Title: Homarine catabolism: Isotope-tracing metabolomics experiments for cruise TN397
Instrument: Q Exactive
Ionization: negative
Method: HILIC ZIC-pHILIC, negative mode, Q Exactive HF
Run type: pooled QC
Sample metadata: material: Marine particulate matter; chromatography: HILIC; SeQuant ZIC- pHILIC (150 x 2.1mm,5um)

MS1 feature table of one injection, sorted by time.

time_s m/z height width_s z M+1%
658 151.050 4.8e4 18 - -
658 155.035 4.0e4 10 - -
658 253.093 7.1e4 20 - -
658 181.071 6.5e4 11 - -
658 82.960 6.0e4 28 - -
658 100.003 5.7e4 43 - -
658 168.836 4.0e4 6 - -
659 96.019 7.9e4 16 - -
659 133.059 5.9e4 25 - -
659 210.078 5.1e4 17 - -
659 211.912 5.0e4 11 - -
659 137.046 4.6e4 11 - -
659 126.030 3.6e4 19 - -
660 210.059 1.6e5 17 - -
660 330.061 7.0e4 17 - -
660 68.024 6.6e4 21 - -
660 283.637 3.7e4 34 - -
661 171.138 5.6e4 58 - -
661 168.049 3.7e4 11 - -
662 107.043 2.9e5 26 - -
662 189.078 1.3e5 9 - -
662 128.034 8.7e4 18 - -
662 160.062 5.0e4 25 - -
662 133.984 4.7e4 22 - -
663 66.008 2.6e5 11 - -
663 125.035 1.3e5 20 - -
663 164.046 4.8e4 25 - -
663 150.949 4.5e4 7 - -
663 99.008 3.9e4 11 - -
664 195.051 7.4e4 9 - -
664 228.070 5.9e4 39 - -
664 167.057 5.5e4 43 - -
664 143.070 5.3e4 12 - -
664 135.970 4.8e4 11 - -
664 179.057 3.8e4 7 - -
666 92.049 1.4e5 216 - -
666 214.080 1.2e5 23 - -
666 184.062 7.5e4 28 - -
666 140.046 6.8e4 20 - -
666 119.060 6.8e4 32 - -
666 128.009 6.0e4 25 - -
666 110.043 5.8e4 27 - -
666 201.078 5.7e4 18 - -
666 216.089 5.0e4 26 - -
666 205.072 4.3e4 13 - -
666 94.040 3.9e4 9 - -
667 154.061 1.2e5 12 - -
667 150.030 3.7e4 11 - -
668 76.987 2.0e5 5 - -
668 61.115 1.8e5 35 - -
668 76.003 1.1e5 25 - -
668 166.062 5.0e4 24 - -
669 141.001 1.0e5 28 - -
669 173.957 9.8e4 12 - -
669 215.033 8.7e4 40 - -
669 134.981 5.2e4 13 - -
669 124.001 3.4e4 16 - -
670 95.975 2.3e5 15 - -
670 321.050 1.2e5 13 - -
670 145.013 6.7e4 14 - -
670 170.833 5.2e4 17 - -
670 135.044 4.4e4 7 - -
670 151.062 4.2e4 6 - -
670 226.911 4.2e4 18 - -
670 165.040 1.0e5 15 - -
670 147.029 5.5e4 32 - -
671 110.024 5.8e4 42 - -
672 78.966 3.9e4 20 - -
673 312.130 2.4e5 11 - -
673 61.036 7.7e4 20 - -
673 157.011 6.3e4 56 - -
673 286.107 5.9e4 13 - -
673 236.114 4.2e4 9 - -
673 156.943 3.5e4 8 - -
674 214.081 1.1e5 10 - -
674 165.077 6.2e4 30 - -
676 280.104 1.8e5 10 - -
676 193.014 6.2e4 8 - -
676 104.024 5.5e4 8 - -
677 61.027 8.4e4 31 - -
677 191.056 7.1e4 15 - -
678 85.028 2.8e5 19 - -
678 215.074 1.4e5 43 - -
678 289.054 7.0e4 12 - -
678 130.022 6.0e4 11 - -
678 91.039 5.8e4 49 - -
679 441.038 1.3e5 8 - -
679 61.003 8.5e4 7 - -
679 144.975 5.1e4 8 - -
680 535.152 1.4e5 5 - -
680 289.042 1.1e5 10 - -
680 237.061 6.7e4 15 - -
681 84.027 4.1e4 12 - -
681 225.089 3.9e4 8 - -
682 88.039 3.2e5 9 - -
682 135.970 6.9e4 31 - -
682 287.125 6.1e4 8 - -
682 80.011 4.1e4 12 - -
683 195.051 2.2e5 10 - -
683 331.115 1.9e5 10 1 22
